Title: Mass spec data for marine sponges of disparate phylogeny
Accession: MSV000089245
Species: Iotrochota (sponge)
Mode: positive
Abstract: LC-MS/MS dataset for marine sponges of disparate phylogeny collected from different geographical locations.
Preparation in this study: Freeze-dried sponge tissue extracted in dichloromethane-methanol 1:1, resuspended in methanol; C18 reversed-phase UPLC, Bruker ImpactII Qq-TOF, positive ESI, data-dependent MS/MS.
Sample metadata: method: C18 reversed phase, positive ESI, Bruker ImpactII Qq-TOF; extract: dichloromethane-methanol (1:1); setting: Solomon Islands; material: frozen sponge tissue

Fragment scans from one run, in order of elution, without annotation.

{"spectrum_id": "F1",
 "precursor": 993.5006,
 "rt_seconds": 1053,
 "productMz": [993.500,110.071,127.098,991.502,98.071,282.280,322.311,137.082,712.226,672.195,128.101,294.279,310.311,111.073],
 "RelativeIntensity": [100,88,79,44,24,16,14,9,7,5,5,4,4,4]}

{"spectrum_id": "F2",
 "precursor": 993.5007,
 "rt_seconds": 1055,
 "productMz": [993.500,110.071,127.098,991.500,98.071,282.280,322.310,137.082,712.227,672.194,128.101,111.075,296.295,294.280],
 "RelativeIntensity": [100,100,76,45,24,15,12,8,8,6,6,5,5,4]}

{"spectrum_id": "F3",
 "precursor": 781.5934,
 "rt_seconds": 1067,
 "productMz": [781.593,184.074,168.079,204.043],
 "RelativeIntensity": [100,26,7,5]}

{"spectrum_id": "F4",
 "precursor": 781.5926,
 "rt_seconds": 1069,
 "productMz": [781.591,184.073,204.042,146.982,168.078],
 "RelativeIntensity": [100,26,8,6,5]}

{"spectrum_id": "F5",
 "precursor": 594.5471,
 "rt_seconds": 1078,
 "productMz": [594.546,85.028,144.101],
 "RelativeIntensity": [100,63,5]}

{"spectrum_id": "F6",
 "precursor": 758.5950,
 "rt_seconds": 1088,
 "productMz": [184.073,758.593,204.087,474.378,236.149,138.055,556.531,185.076,756.554,520.364,186.077,126.054,168.065,475.384],
 "RelativeIntensity": [100,22,18,13,9,7,7,6,6,5,4,4,3,3]}

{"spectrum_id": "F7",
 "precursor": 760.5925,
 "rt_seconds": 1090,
 "productMz": [184.073,204.085,760.586,758.590,138.054,185.076,474.379,757.558,186.077,236.149,556.529,756.553,126.054,86.096],
 "RelativeIntensity": [100,16,10,9,6,6,5,4,4,4,3,3,3,3]}

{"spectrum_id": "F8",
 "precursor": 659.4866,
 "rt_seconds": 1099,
 "productMz": [659.485,347.219,348.223,403.245,313.274],
 "RelativeIntensity": [100,40,8,6,3]}

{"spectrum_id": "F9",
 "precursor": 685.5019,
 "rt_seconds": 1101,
 "productMz": [685.500,347.219,348.222,403.244,619.493,289.215],
 "RelativeIntensity": [100,33,7,5,4,4]}

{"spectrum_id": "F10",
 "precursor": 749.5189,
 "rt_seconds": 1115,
 "productMz": [749.517,495.292,184.073,496.296,311.258,746.697,745.698],
 "RelativeIntensity": [100,38,36,10,8,5,4]}

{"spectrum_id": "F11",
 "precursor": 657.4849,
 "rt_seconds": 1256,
 "productMz": [263.125,657.485,264.128],
 "RelativeIntensity": [100,44,15]}

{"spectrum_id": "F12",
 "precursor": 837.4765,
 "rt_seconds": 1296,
 "productMz": [837.478,184.073,583.252,581.237,584.258,369.337,185.075,270.985],
 "RelativeIntensity": [100,29,25,14,6,5,5,4]}

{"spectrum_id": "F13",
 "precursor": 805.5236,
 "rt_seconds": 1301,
 "productMz": [184.073,805.522,283.019,146.981,204.086,523.508,643.470,86.097,85.101],
 "RelativeIntensity": [100,14,14,9,7,6,5,5,5]}

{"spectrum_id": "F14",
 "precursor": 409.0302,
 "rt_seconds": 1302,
 "productMz": [409.030,407.032,86.096,87.099],
 "RelativeIntensity": [100,47,46,3]}

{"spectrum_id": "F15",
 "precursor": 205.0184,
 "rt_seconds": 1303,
 "productMz": [205.019,199.965,168.963,118.041,197.967,170.962,90.046,119.049,91.054,89.038],
 "RelativeIntensity": [100,13,11,10,9,9,7,5,5,4]}

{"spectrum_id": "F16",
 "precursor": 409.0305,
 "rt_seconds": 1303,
 "productMz": [409.031,86.096,407.033,87.099],
 "RelativeIntensity": [100,50,42,2]}

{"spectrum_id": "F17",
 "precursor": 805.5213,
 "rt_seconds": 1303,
 "productMz": [184.073,805.522,283.018,204.086,146.982,185.076,85.101],
 "RelativeIntensity": [100,14,13,8,5,5,4]}

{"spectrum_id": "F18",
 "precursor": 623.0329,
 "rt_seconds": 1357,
 "productMz": [623.031,540.006,477.989,558.019,393.972],
 "RelativeIntensity": [100,77,39,29,28]}

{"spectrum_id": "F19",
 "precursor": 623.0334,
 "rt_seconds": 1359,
 "productMz": [540.007,623.033,477.992,393.971,558.019],
 "RelativeIntensity": [100,97,48,32,27]}

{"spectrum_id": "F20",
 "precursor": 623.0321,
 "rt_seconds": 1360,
 "productMz": [623.033,540.005,477.989,413.978],
 "RelativeIntensity": [100,77,41,25]}

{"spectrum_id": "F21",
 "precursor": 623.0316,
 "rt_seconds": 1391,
 "productMz": [623.032,540.006,477.989,558.016,393.970],
 "RelativeIntensity": [100,92,49,34,31]}

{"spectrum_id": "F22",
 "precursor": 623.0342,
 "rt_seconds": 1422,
 "productMz": [623.032,540.007,477.988,475.995],
 "RelativeIntensity": [100,88,48,31]}

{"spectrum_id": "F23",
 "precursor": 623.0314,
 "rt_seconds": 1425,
 "productMz": [540.006,623.030,477.988,455.984,475.993],
 "RelativeIntensity": [100,75,51,31,31]}

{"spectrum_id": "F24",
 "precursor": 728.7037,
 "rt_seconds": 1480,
 "productMz": [184.073,728.704,212.201,224.202,146.981,86.096,185.077,124.999,486.467],
 "RelativeIntensity": [100,19,9,6,5,5,4,4,3]}

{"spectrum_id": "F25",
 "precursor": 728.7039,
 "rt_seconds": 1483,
 "productMz": [184.073,728.701,212.201,146.981,224.201,185.077,125.000,86.096,486.468],
 "RelativeIntensity": [100,14,7,5,4,4,3,3,2]}

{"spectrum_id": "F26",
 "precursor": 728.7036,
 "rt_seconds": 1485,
 "productMz": [184.073,728.703,212.201,146.981,185.077,224.201,125.000,86.096],
 "RelativeIntensity": [100,13,6,5,4,4,4,3]}

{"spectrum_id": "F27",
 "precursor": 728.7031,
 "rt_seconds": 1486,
 "productMz": [184.073,728.702,224.201,212.201,86.097,185.076,146.981,125.000],
 "RelativeIntensity": [100,11,4,4,4,4,3,3]}
